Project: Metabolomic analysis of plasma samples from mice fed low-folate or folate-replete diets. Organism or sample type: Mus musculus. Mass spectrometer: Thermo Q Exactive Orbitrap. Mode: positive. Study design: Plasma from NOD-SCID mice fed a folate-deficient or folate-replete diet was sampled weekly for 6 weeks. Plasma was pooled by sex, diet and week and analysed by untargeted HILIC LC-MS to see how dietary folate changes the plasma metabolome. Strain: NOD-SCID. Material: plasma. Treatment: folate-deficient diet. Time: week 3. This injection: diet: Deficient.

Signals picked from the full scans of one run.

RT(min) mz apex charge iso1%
7.52 116.103 7.0e5 - -
7.52 219.019 4.5e5 - -
7.52 122.089 2.8e5 - -
7.52 224.113 2.7e5 - -
7.52 794.299 2.5e5 - -
7.52 116.077 2.2e5 - -
7.52 696.673 2.1e5 - -
7.52 116.084 1.8e5 - -
7.52 232.165 1.3e5 - -
7.52 107.619 1.2e5 - -
7.52 149.060 1.1e5 - -
7.52 107.595 8.7e4 - -
7.54 963.913 2.7e5 - -
7.54 117.077 2.1e5 - -
7.54 116.057 1.7e5 - -
7.54 99.254 7.9e4 - -
7.56 211.105 2.2e5 - -
7.56 143.082 2.0e5 - -
7.56 197.129 1.8e5 - -
7.56 116.079 1.5e5 - -
7.56 965.137 1.3e5 - -
7.58 969.362 5.5e5 - -
7.58 217.155 3.2e5 - -
7.58 871.423 2.1e5 - -
7.58 960.471 1.9e5 - -
7.58 877.219 1.4e5 - -
7.59 783.381 4.1e5 - -
7.59 963.583 3.9e5 - -
7.59 214.071 2.8e5 - -
7.59 969.920 2.1e5 - -
7.59 290.207 2.0e5 - -
7.59 107.607 1.8e5 - -
7.59 966.692 1.6e5 - -
7.59 126.091 1.5e5 - -
7.59 453.234 1.3e5 - -
7.59 138.055 1.1e5 - -
7.59 107.855 9.6e4 - -
7.61 966.802 3.8e5 - -
7.61 890.716 1.9e5 - -
7.61 107.620 1.9e5 - -
7.61 87.399 1.7e5 - -
7.61 988.919 1.5e5 - -
7.61 896.289 1.4e5 - -
7.61 178.123 1.0e5 - -
7.61 217.107 9.8e4 - -
7.63 871.625 4.8e5 - -
7.63 333.170 4.5e5 - -
7.63 764.244 2.6e5 - -
7.63 966.247 1.9e5 - -
7.63 963.360 1.9e5 3 91
7.63 182.072 1.8e5 - -
7.63 876.549 1.3e5 - -
7.63 251.054 1.3e5 - -
7.63 84.081 1.0e5 - -
7.65 137.060 3.0e5 - -
7.65 191.139 2.9e5 - -
7.65 182.088 2.3e5 - -
7.65 835.016 2.2e5 - -
7.65 212.139 1.6e5 - -
7.65 958.798 1.4e5 - -
7.65 879.262 1.4e5 - -
7.65 162.076 1.1e5 - -
7.65 193.095 1.0e5 - -
7.67 871.526 5.1e5 2 119
7.67 965.481 1.7e5 - -
7.67 175.058 1.6e5 - -
7.67 384.221 1.0e5 - -
7.67 231.124 9.8e4 - -
7.69 971.363 4.6e5 - -
7.69 972.032 3.4e5 - -
7.69 962.356 2.5e5 - -
7.69 960.579 2.2e5 - -
7.69 967.248 2.2e5 - -
7.69 129.092 1.9e5 - -
7.69 230.150 1.5e5 - -
7.69 212.078 1.4e5 - -
7.69 276.126 1.4e5 - -
7.69 120.081 1.4e5 - -
7.69 107.049 1.1e5 - -
7.71 226.045 7.2e5 - -
7.71 118.065 5.7e5 - -
7.71 204.063 3.8e5 - -
7.71 91.054 3.3e5 - -
7.71 121.065 3.2e5 - -
7.71 144.096 3.1e5 - -
7.71 95.049 2.3e5 - -
7.71 183.078 1.9e5 - -
7.71 988.703 1.8e5 - -
7.71 124.039 1.2e5 - -
7.71 958.454 1.2e5 - -
7.73 872.126 6.6e5 - -
7.73 173.082 3.9e5 - -
7.73 963.466 3.6e5 - -
7.73 874.129 3.1e5 - -
7.73 219.134 2.5e5 - -
7.73 962.136 2.3e5 - -
7.73 107.608 2.0e5 - -
7.73 107.645 1.6e5 - -
7.73 860.921 1.6e5 - -
7.73 894.004 1.4e5 - -
